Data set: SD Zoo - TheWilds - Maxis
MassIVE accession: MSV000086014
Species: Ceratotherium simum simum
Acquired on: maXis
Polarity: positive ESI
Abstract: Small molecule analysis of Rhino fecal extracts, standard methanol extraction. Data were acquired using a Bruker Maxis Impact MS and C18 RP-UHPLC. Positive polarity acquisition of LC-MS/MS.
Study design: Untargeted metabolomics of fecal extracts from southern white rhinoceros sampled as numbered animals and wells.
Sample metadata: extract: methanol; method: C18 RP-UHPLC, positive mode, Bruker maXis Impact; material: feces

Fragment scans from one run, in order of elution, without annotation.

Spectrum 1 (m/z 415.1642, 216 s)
245.0698 -- 100, 263.0803 -- 85, 227.0592 -- 68, 209.0476 -- 17
281.0911 -- 8, 264.0861 -- 7, 228.0638 -- 7, 246.0708 -- 6
415.1644 -- 6, 153.0208 -- 4, 171.0334 -- 3

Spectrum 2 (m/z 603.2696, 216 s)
415.1644 -- 100, 263.0805 -- 72, 245.0699 -- 35, 416.1663 -- 21
227.0600 -- 19, 264.0838 -- 8, 281.0904 -- 6, 417.1705 -- 4
433.1752 -- 3

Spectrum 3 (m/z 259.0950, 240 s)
123.0442 -- 100, 149.0603 -- 27, 121.0663 -- 20, 241.0724 -- 10
124.0485 -- 7, 203.0594 -- 6, 95.0487 -- 5, 167.0367 -- 5
121.1032 -- 4, 139.0087 -- 4, 150.0630 -- 4, 107.0892 -- 4
198.0701 -- 4, 195.0721 -- 3, 137.0963 -- 3, 81.0702 -- 3
123.0812 -- 3, 223.0597 -- 3

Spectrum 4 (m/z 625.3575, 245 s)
622.0283 -- 100, 623.0319 -- 24, 540.0066 -- 12, 477.9901 -- 6
468.2513 -- 5, 558.0182 -- 4, 593.3332 -- 3

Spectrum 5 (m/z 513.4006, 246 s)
323.2698 -- 100, 513.4009 -- 70, 453.3796 -- 50, 324.2727 -- 22
383.2926 -- 17, 454.3838 -- 15, 436.3513 -- 9, 384.2935 -- 6
435.3679 -- 5, 188.1765 -- 5, 114.0929 -- 5, 171.1487 -- 5
306.2452 -- 4, 249.1846 -- 4, 437.3574 -- 3

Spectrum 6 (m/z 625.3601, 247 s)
622.0289 -- 100, 623.0320 -- 23, 540.0071 -- 13, 468.2516 -- 5
477.9905 -- 4, 558.0165 -- 4, 593.3347 -- 4, 393.9697 -- 3
475.9960 -- 3

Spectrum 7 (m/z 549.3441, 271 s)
300.1828 -- 100, 299.1776 -- 40, 549.3463 -- 35, 301.1889 -- 18
425.2687 -- 16, 424.2599 -- 14, 547.3339 -- 7, 426.2701 -- 6
137.0602 -- 5, 197.0804 -- 5, 123.0428 -- 4, 485.1437 -- 4
302.1937 -- 3, 237.1070 -- 3

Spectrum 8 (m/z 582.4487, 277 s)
582.4473 -- 100, 142.1223 -- 21, 272.2309 -- 10, 526.4159 -- 8
123.0417 -- 8, 137.0576 -- 7, 237.1058 -- 7, 199.1795 -- 7
140.1458 -- 6, 558.0215 -- 6, 209.0787 -- 6, 163.0732 -- 6
325.1624 -- 5, 341.1656 -- 5

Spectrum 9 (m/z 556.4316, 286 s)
496.4126 -- 100, 199.1816 -- 88, 497.4155 -- 35, 556.4296 -- 30
114.0907 -- 14, 195.0988 -- 14, 498.4178 -- 13, 200.1809 -- 10
267.1190 -- 9, 175.0295 -- 8, 163.0759 -- 8, 181.0822 -- 8
140.1413 -- 8, 137.0650 -- 7, 253.1026 -- 7, 295.1505 -- 7
333.2204 -- 7, 281.0960 -- 6, 184.0815 -- 6, 209.1149 -- 6
237.1146 -- 6, 255.0783 -- 6

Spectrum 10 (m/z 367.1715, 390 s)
365.2698 -- 100, 347.2596 -- 57, 348.2587 -- 20, 165.0929 -- 12
123.0786 -- 8, 135.0793 -- 8, 209.0842 -- 6, 109.1006 -- 6
111.0420 -- 6, 151.0741 -- 6, 365.1313 -- 5, 163.1097 -- 5
213.1553 -- 5, 105.0716 -- 5, 123.0411 -- 5, 129.0691 -- 5
121.0656 -- 5, 367.1720 -- 5, 113.0595 -- 4, 125.0625 -- 4
137.0606 -- 4, 307.1591 -- 4

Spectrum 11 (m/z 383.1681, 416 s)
183.0652 -- 100, 133.1001 -- 94, 109.0997 -- 91, 137.0575 -- 89
149.1306 -- 85, 209.0771 -- 84, 95.0861 -- 79, 121.0603 -- 70
181.0843 -- 69, 223.0939 -- 64, 81.0704 -- 63, 355.2105 -- 60
135.1163 -- 60, 119.0840 -- 59, 339.2210 -- 55, 179.1036 -- 53
163.1478 -- 53, 229.1949 -- 53, 271.1585 -- 47, 303.2698 -- 46
121.1025 -- 46, 123.0412 -- 45

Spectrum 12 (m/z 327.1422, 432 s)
186.2221 -- 100, 121.0648 -- 17, 255.1205 -- 15, 181.0866 -- 13
184.2047 -- 12, 193.0844 -- 12, 267.1200 -- 9, 123.0813 -- 8

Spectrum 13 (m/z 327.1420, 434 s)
186.2221 -- 100, 187.2272 -- 19, 147.1182 -- 11, 121.1039 -- 10
123.0430 -- 9, 183.0631 -- 9, 197.0797 -- 8, 325.1156 -- 7
211.0891 -- 7

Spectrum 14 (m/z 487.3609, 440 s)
487.3601 -- 100, 133.1009 -- 12, 209.0793 -- 7, 223.0959 -- 7
197.0773 -- 5, 134.1043 -- 5, 149.0965 -- 4, 295.1491 -- 4
123.0395 -- 4, 195.1315 -- 3, 237.1121 -- 3, 165.0933 -- 3
111.0782 -- 3, 295.1144 -- 3, 485.2370 -- 3, 305.1536 -- 3
123.0804 -- 3, 181.0600 -- 3, 485.2706 -- 3, 183.0586 -- 3

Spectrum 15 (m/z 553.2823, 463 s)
553.2799 -- 100, 535.2700 -- 48, 551.2672 -- 21, 536.2716 -- 13
309.1602 -- 5, 237.1073 -- 5, 525.2897 -- 5, 524.2410 -- 5
255.1180 -- 5, 537.2832 -- 5, 295.1540 -- 4, 123.0791 -- 4
181.0846 -- 4, 465.2239 -- 4, 463.2545 -- 4, 191.0675 -- 4
249.1058 -- 4, 523.2786 -- 4, 123.0401 -- 3, 265.1015 -- 3
235.1265 -- 3, 479.2787 -- 3

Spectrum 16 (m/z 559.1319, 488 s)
559.1278 -- 100, 181.0832 -- 31, 195.0977 -- 23, 137.0553 -- 22
123.0427 -- 21, 301.2149 -- 20, 237.1112 -- 14, 295.1519 -- 13
557.2939 -- 12, 197.0816 -- 12, 179.0670 -- 12, 253.1428 -- 11
557.3985 -- 11, 179.1035 -- 11, 164.0812 -- 10, 271.1119 -- 9
329.1611 -- 8, 209.0811 -- 8, 138.0645 -- 8, 193.0867 -- 8
283.1181 -- 8, 309.1656 -- 7

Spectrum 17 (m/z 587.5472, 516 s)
587.5486 -- 100, 123.0416 -- 11, 137.0571 -- 11, 329.1603 -- 10
181.0834 -- 10, 179.0658 -- 8, 195.1013 -- 7, 197.0772 -- 6
269.1419 -- 6, 255.1178 -- 6, 211.0964 -- 5, 267.1192 -- 5
251.1245 -- 5, 179.1007 -- 5, 209.0795 -- 5, 325.1610 -- 5
239.1201 -- 4, 265.1055 -- 4, 291.1252 -- 4, 309.1331 -- 4
191.0707 -- 4, 313.1293 -- 3

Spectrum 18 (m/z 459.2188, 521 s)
123.0417 -- 100, 255.1199 -- 60, 181.0831 -- 36, 137.0575 -- 34
329.1554 -- 33, 197.0784 -- 31, 183.0649 -- 26, 237.1078 -- 22
269.1352 -- 21, 195.0987 -- 15, 179.0699 -- 15, 235.1332 -- 14
223.0912 -- 13, 253.1424 -- 13, 121.0630 -- 12, 311.1433 -- 12
138.0644 -- 11, 457.2459 -- 11, 457.2895 -- 11, 193.0849 -- 10
267.1216 -- 10, 239.0875 -- 10

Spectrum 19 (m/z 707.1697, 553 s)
707.1676 -- 100, 123.0415 -- 14, 197.0810 -- 8, 195.0993 -- 7
137.0568 -- 6, 329.1558 -- 6, 183.0617 -- 5, 179.1044 -- 5
295.1495 -- 4, 385.1753 -- 4, 179.0704 -- 4, 237.1089 -- 4
705.3685 -- 4, 255.1205 -- 4, 193.0839 -- 3, 357.0732 -- 3
207.1019 -- 3, 327.1370 -- 3, 184.8951 -- 3, 181.0805 -- 3
311.1487 -- 3, 415.1873 -- 3

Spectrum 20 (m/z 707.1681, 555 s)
707.1725 -- 100, 329.1612 -- 18, 237.1133 -- 18, 123.0420 -- 16
211.0938 -- 16, 181.0853 -- 15, 197.0773 -- 15, 255.1165 -- 13
385.1789 -- 12, 137.0585 -- 11, 295.1571 -- 10, 223.0944 -- 10
183.0621 -- 9, 311.1485 -- 9, 209.0781 -- 8, 387.1968 -- 8
351.1820 -- 7, 193.0846 -- 6, 197.1181 -- 6, 293.1405 -- 6
283.1209 -- 6, 251.1224 -- 6

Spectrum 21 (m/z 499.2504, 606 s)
123.0418 -- 100, 237.1082 -- 84, 181.0841 -- 76, 195.0997 -- 48
223.0950 -- 45, 137.0575 -- 39, 193.0838 -- 35, 295.1509 -- 34
197.0806 -- 33, 255.1222 -- 32, 177.0911 -- 29, 183.0616 -- 29
209.0771 -- 29, 235.1301 -- 29, 309.1656 -- 26, 121.0616 -- 24
179.0696 -- 23, 158.9626 -- 23, 253.1046 -- 23, 165.0518 -- 22
267.1186 -- 22, 497.2707 -- 22

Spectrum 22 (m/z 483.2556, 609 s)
123.0420 -- 100, 237.1091 -- 78, 181.0834 -- 78, 295.1537 -- 57
195.0985 -- 46, 251.1264 -- 39, 235.1298 -- 39, 483.2544 -- 35
223.0951 -- 34, 179.0682 -- 33, 481.2526 -- 33, 209.0772 -- 32
137.0579 -- 30, 193.0813 -- 27, 293.1341 -- 27, 293.1763 -- 26
163.0730 -- 26, 277.1395 -- 26, 177.0887 -- 25, 253.1030 -- 23
255.1197 -- 23, 179.1032 -- 21

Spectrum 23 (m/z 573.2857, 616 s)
123.0419 -- 100, 137.0572 -- 84, 329.1578 -- 49, 181.0838 -- 46
197.0780 -- 46, 237.1099 -- 45, 255.1207 -- 42, 195.0998 -- 39
209.0789 -- 32, 311.1469 -- 30, 313.1604 -- 27, 267.1212 -- 27
211.0928 -- 26, 193.0821 -- 25, 223.0967 -- 25, 179.0674 -- 23
251.1252 -- 21, 309.1623 -- 21, 325.1645 -- 21, 271.1176 -- 20
183.0623 -- 20, 235.1302 -- 19

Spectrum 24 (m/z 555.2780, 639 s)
123.0408 -- 100, 181.0827 -- 77, 237.1103 -- 69, 295.1510 -- 43
195.0999 -- 42, 209.0781 -- 40, 197.0789 -- 39, 255.1196 -- 39
137.0576 -- 37, 193.0839 -- 33, 223.0945 -- 31, 251.1256 -- 31
555.2818 -- 31, 311.1484 -- 30, 553.2936 -- 28, 307.1522 -- 28
325.1625 -- 24, 267.1209 -- 24, 207.0996 -- 23, 179.0681 -- 23
163.0748 -- 22, 253.1071 -- 22

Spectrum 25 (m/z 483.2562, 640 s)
123.0420 -- 100, 237.1088 -- 76, 181.0841 -- 64, 195.0988 -- 63
295.1502 -- 61, 209.0775 -- 51, 223.0928 -- 47, 483.2562 -- 43
179.0674 -- 42, 137.0575 -- 41, 251.1250 -- 39, 235.1311 -- 35
221.1166 -- 32, 481.2343 -- 31, 353.1906 -- 30, 177.0869 -- 28
293.1735 -- 27, 255.1214 -- 27, 165.0510 -- 27, 197.0799 -- 26
163.0746 -- 26, 267.1197 -- 25

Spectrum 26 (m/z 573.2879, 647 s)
123.0426 -- 100, 237.1090 -- 62, 197.0791 -- 62, 181.0845 -- 61
195.0995 -- 54, 255.1212 -- 43, 137.0576 -- 43, 329.1578 -- 42
267.1218 -- 33, 209.0813 -- 30, 295.1518 -- 29, 325.1618 -- 28
179.0695 -- 26, 223.0940 -- 24, 571.3052 -- 23, 573.2931 -- 22
183.0633 -- 22, 251.1252 -- 21, 383.2011 -- 19, 313.1608 -- 19
253.1407 -- 18, 269.1356 -- 18

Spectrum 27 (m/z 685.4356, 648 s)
685.4361 -- 100, 123.0423 -- 4, 255.1196 -- 3, 329.1584 -- 3
209.0791 -- 3, 137.0568 -- 3, 195.1018 -- 2, 369.1843 -- 2
325.1667 -- 2, 226.9520 -- 2, 237.1088 -- 2, 211.0918 -- 2
223.0937 -- 2, 313.1609 -- 2, 181.0840 -- 2, 295.1520 -- 2
193.0840 -- 2, 221.1143 -- 2, 341.1598 -- 2, 385.1804 -- 1
311.1463 -- 1, 381.1911 -- 1

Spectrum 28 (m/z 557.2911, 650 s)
181.0842 -- 100, 237.1101 -- 88, 123.0424 -- 86, 557.2907 -- 61
195.0982 -- 52, 235.1305 -- 50, 197.0785 -- 50, 255.1202 -- 49
226.9521 -- 49, 158.9646 -- 48, 137.0571 -- 46, 311.1469 -- 44
209.0768 -- 38, 313.1628 -- 38, 293.1369 -- 37, 309.1656 -- 36
253.1037 -- 36, 295.1544 -- 32, 267.1206 -- 32, 177.0892 -- 31
223.0968 -- 30, 239.1247 -- 28

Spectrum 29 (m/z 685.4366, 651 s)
685.4354 -- 100, 123.0413 -- 2, 137.0571 -- 1, 209.0787 -- 1
255.1200 -- 1, 381.1902 -- 1, 237.1109 -- 1, 195.0997 -- 1
329.1554 -- 1, 181.0836 -- 1, 295.1532 -- 1, 311.1460 -- 1
267.1200 -- 1, 343.1737 -- 1, 193.0836 -- 1, 323.1485 -- 1
211.0936 -- 1, 369.1884 -- 1, 183.0646 -- 1, 197.0753 -- 1
226.9502 -- 1, 251.1273 -- 1

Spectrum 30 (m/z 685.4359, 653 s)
685.4368 -- 100, 123.0420 -- 3, 181.0836 -- 1, 137.0578 -- 1
209.0772 -- 1, 329.1574 -- 1, 195.0981 -- 1, 197.0793 -- 1
211.0969 -- 1, 216.9228 -- 1, 237.1069 -- 1, 255.1187 -- 1
385.1850 -- 1, 226.9523 -- 1, 381.1910 -- 1, 295.1535 -- 1
369.1906 -- 1, 311.1488 -- 1, 323.1454 -- 1, 325.1640 -- 1
313.1572 -- 1, 121.0642 -- 1

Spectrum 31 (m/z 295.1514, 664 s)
179.0670 -- 100, 237.1099 -- 82, 90.9773 -- 54, 295.1518 -- 32
293.1350 -- 29, 123.0410 -- 28, 293.1693 -- 22, 195.0988 -- 22
235.0944 -- 19, 238.1140 -- 17, 158.9632 -- 15, 235.1309 -- 13
221.1111 -- 11, 181.0838 -- 10, 205.0804 -- 9, 163.0740 -- 8
207.0951 -- 7, 180.0714 -- 7, 177.0883 -- 6, 137.0579 -- 6
165.0542 -- 5, 223.0921 -- 5

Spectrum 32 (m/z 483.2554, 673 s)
123.0418 -- 100, 181.0842 -- 82, 295.1493 -- 80, 237.1089 -- 76
209.0779 -- 59, 235.1307 -- 53, 179.0668 -- 46, 137.0583 -- 46
223.0921 -- 45, 483.2538 -- 41, 195.1001 -- 40, 193.0825 -- 38
179.1047 -- 37, 165.0528 -- 36, 197.0790 -- 36, 255.1188 -- 32
311.1468 -- 32, 183.0636 -- 30, 251.1253 -- 30, 293.1354 -- 30
353.1900 -- 30, 351.1761 -- 27

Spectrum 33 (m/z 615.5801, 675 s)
615.5788 -- 100, 329.1579 -- 14, 181.0839 -- 11, 313.1627 -- 11
123.0422 -- 10, 197.0784 -- 9, 255.1211 -- 8, 311.1448 -- 7
295.1501 -- 7, 237.1113 -- 7, 223.0949 -- 6, 235.1323 -- 6
137.0559 -- 6, 195.0990 -- 5, 209.0796 -- 5, 183.0617 -- 5
267.1195 -- 4, 193.0823 -- 4, 253.1047 -- 4, 369.1878 -- 4
239.1254 -- 4, 307.1491 -- 3

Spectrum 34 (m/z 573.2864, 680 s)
123.0415 -- 100, 181.0833 -- 70, 237.1103 -- 65, 255.1203 -- 63
329.1574 -- 57, 137.0577 -- 50, 197.0769 -- 47, 195.0983 -- 43
311.1477 -- 39, 573.2914 -- 37, 209.0789 -- 34, 251.1255 -- 33
179.0676 -- 30, 179.1060 -- 30, 295.1521 -- 30, 571.3089 -- 29
271.1166 -- 27, 253.1062 -- 27, 223.0950 -- 26, 313.1638 -- 25
383.2024 -- 25, 193.0827 -- 24

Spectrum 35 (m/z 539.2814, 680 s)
282.2803 -- 100, 181.0828 -- 50, 237.1094 -- 46, 123.0421 -- 39
195.0991 -- 33, 223.0945 -- 33, 295.1511 -- 31, 539.2825 -- 25
235.1306 -- 23, 179.0669 -- 22, 209.0785 -- 21, 177.0894 -- 21
267.1203 -- 20, 251.1228 -- 20, 299.3061 -- 20, 137.0574 -- 20
353.1953 -- 18, 193.0819 -- 18, 351.1776 -- 18, 293.1713 -- 17
293.1346 -- 17, 537.2766 -- 16

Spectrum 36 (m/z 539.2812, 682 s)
282.2802 -- 100, 123.0421 -- 76, 181.0833 -- 73, 193.0840 -- 60
295.1510 -- 54, 237.1074 -- 49, 251.1240 -- 43, 351.1773 -- 39
137.0567 -- 38, 195.0977 -- 38, 537.2654 -- 33, 293.1335 -- 31
179.0664 -- 30, 283.2805 -- 30, 223.0923 -- 29, 221.1137 -- 28
177.0909 -- 27, 197.0770 -- 25, 539.2850 -- 25, 235.1291 -- 24
409.2220 -- 24, 209.0793 -- 23

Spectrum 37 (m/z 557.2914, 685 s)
123.0419 -- 100, 181.0829 -- 80, 237.1095 -- 71, 137.0577 -- 45
295.1518 -- 44, 255.1210 -- 40, 195.0975 -- 39, 193.0836 -- 36
311.1440 -- 34, 197.0781 -- 34, 158.9654 -- 29, 209.0785 -- 28
223.0950 -- 28, 235.1303 -- 26, 179.1040 -- 25, 139.0746 -- 25
183.0631 -- 24, 555.2703 -- 23, 555.3097 -- 23, 329.1597 -- 22
179.0690 -- 21, 211.0963 -- 21

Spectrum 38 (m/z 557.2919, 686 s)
123.0417 -- 100, 195.0992 -- 91, 181.0827 -- 90, 237.1106 -- 75
295.1503 -- 54, 557.2969 -- 50, 255.1188 -- 50, 137.0576 -- 48
223.0939 -- 47, 267.1233 -- 44, 197.0776 -- 43, 311.1463 -- 43
555.2874 -- 38, 209.0764 -- 35, 211.0938 -- 33, 158.9639 -- 32
221.1146 -- 31, 193.0832 -- 31, 353.1948 -- 29, 235.1318 -- 29
183.0620 -- 29, 179.0680 -- 29

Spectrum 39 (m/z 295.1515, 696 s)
237.1092 -- 100, 179.0671 -- 86, 90.9765 -- 40, 295.1518 -- 28
235.1299 -- 26, 235.0929 -- 23, 293.1339 -- 21, 158.9634 -- 20
195.0992 -- 19, 123.0416 -- 17, 238.1095 -- 13, 181.0819 -- 13
180.0727 -- 10, 293.1675 -- 9, 223.0939 -- 9, 137.0561 -- 7
163.0716 -- 7, 165.0877 -- 6, 207.0990 -- 6, 137.0964 -- 5
111.0802 -- 5, 165.0508 -- 5

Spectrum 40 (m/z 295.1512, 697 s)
237.1082 -- 100, 179.0680 -- 94, 90.9765 -- 48, 295.1516 -- 30
123.0408 -- 25, 195.0988 -- 25, 293.1385 -- 24, 158.9640 -- 20
235.1311 -- 20, 235.0919 -- 19, 293.1715 -- 18, 181.0829 -- 15
221.1154 -- 14, 223.0967 -- 11, 238.1145 -- 10, 163.0734 -- 8
236.0972 -- 7, 254.2852 -- 6, 137.0583 -- 6, 180.0698 -- 6
179.0971 -- 5, 165.0533 -- 5

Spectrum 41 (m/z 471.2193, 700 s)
123.0420 -- 100, 181.0841 -- 70, 209.0792 -- 59, 255.1205 -- 45
137.0568 -- 37, 281.1360 -- 36, 267.1215 -- 33, 179.0681 -- 32
237.1105 -- 31, 197.0784 -- 31, 195.1001 -- 30, 223.0928 -- 30
469.2359 -- 23, 193.0826 -- 21, 295.1513 -- 21, 163.0726 -- 21
221.1182 -- 21, 165.0512 -- 18, 251.1265 -- 18, 309.1390 -- 18
183.0636 -- 17, 235.1281 -- 17

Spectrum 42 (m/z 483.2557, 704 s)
123.0414 -- 100, 237.1089 -- 87, 181.0831 -- 78, 209.0785 -- 48
295.1513 -- 48, 223.0938 -- 45, 137.0570 -- 42, 235.1315 -- 42
195.0979 -- 39, 483.2574 -- 38, 481.2427 -- 36, 197.0780 -- 34
177.0902 -- 30, 179.0669 -- 25, 183.0629 -- 25, 311.1490 -- 23
193.0831 -- 22, 251.1235 -- 22, 351.1821 -- 21, 255.1181 -- 21
139.0727 -- 20, 293.1744 -- 20

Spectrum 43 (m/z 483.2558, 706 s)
123.0415 -- 100, 237.1107 -- 95, 181.0839 -- 82, 295.1526 -- 77
223.0940 -- 65, 195.0995 -- 53, 483.2589 -- 52, 351.1770 -- 47
177.0871 -- 46, 209.0786 -- 44, 481.2409 -- 39, 235.1311 -- 38
193.0835 -- 37, 137.0580 -- 35, 179.0681 -- 35, 353.1910 -- 35
197.0800 -- 33, 221.1159 -- 32, 255.1237 -- 30, 163.0736 -- 28
139.0742 -- 28, 209.1142 -- 27

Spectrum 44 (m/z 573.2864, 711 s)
181.0834 -- 100, 237.1102 -- 86, 123.0423 -- 75, 197.0794 -- 65
195.0995 -- 62, 255.1208 -- 57, 329.1584 -- 53, 311.1472 -- 40
183.0630 -- 40, 573.2923 -- 32, 137.0558 -- 30, 211.0951 -- 29
267.1184 -- 29, 253.1049 -- 28, 369.1904 -- 28, 223.0963 -- 28
295.1509 -- 28, 179.0667 -- 26, 269.1336 -- 26, 313.1609 -- 24
165.0506 -- 22, 139.0723 -- 22

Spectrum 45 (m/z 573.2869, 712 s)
123.0414 -- 100, 181.0826 -- 85, 197.0777 -- 57, 137.0573 -- 54
237.1082 -- 54, 329.1564 -- 53, 195.0990 -- 47, 311.1442 -- 45
255.1198 -- 40, 295.1535 -- 35, 269.1375 -- 32, 193.0834 -- 32
251.1274 -- 31, 253.1040 -- 28, 209.0788 -- 27, 313.1657 -- 26
267.1190 -- 25, 573.2836 -- 23, 177.0910 -- 21, 571.3210 -- 21
223.0930 -- 21, 179.1044 -- 21

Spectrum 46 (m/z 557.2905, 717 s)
123.0420 -- 100, 181.0835 -- 98, 237.1102 -- 77, 197.0786 -- 62
255.1188 -- 62, 295.1503 -- 57, 195.0993 -- 54, 557.2910 -- 52
311.1474 -- 48, 226.9508 -- 46, 235.1288 -- 44, 193.0829 -- 44
137.0580 -- 42, 251.1255 -- 38, 555.2786 -- 37, 269.1394 -- 35
293.1349 -- 33, 158.9638 -- 33, 223.0965 -- 33, 177.0887 -- 32
209.0783 -- 32, 239.1241 -- 30

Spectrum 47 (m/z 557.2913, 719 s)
123.0419 -- 100, 181.0832 -- 96, 255.1207 -- 61, 295.1508 -- 60
237.1098 -- 58, 195.0990 -- 58, 197.0789 -- 53, 137.0572 -- 47
555.2814 -- 46, 557.2922 -- 40, 235.1300 -- 40, 209.0788 -- 35
193.0844 -- 35, 158.9640 -- 34, 311.1448 -- 34, 183.0627 -- 30
253.1035 -- 30, 223.0944 -- 26, 253.1388 -- 25, 221.1174 -- 24
427.2277 -- 22, 179.0685 -- 22

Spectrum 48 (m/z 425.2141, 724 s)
237.1097 -- 100, 123.0412 -- 99, 181.0825 -- 69, 295.1502 -- 69
223.0938 -- 57, 179.0680 -- 45, 195.0984 -- 35, 293.1349 -- 34
163.0755 -- 33, 425.2153 -- 31, 423.2325 -- 29, 179.1040 -- 28
193.0807 -- 28, 251.1233 -- 28, 209.0792 -- 26, 235.1319 -- 26
177.0902 -- 24, 183.0623 -- 23, 423.2014 -- 23, 121.0632 -- 21
253.1390 -- 21, 255.1218 -- 20
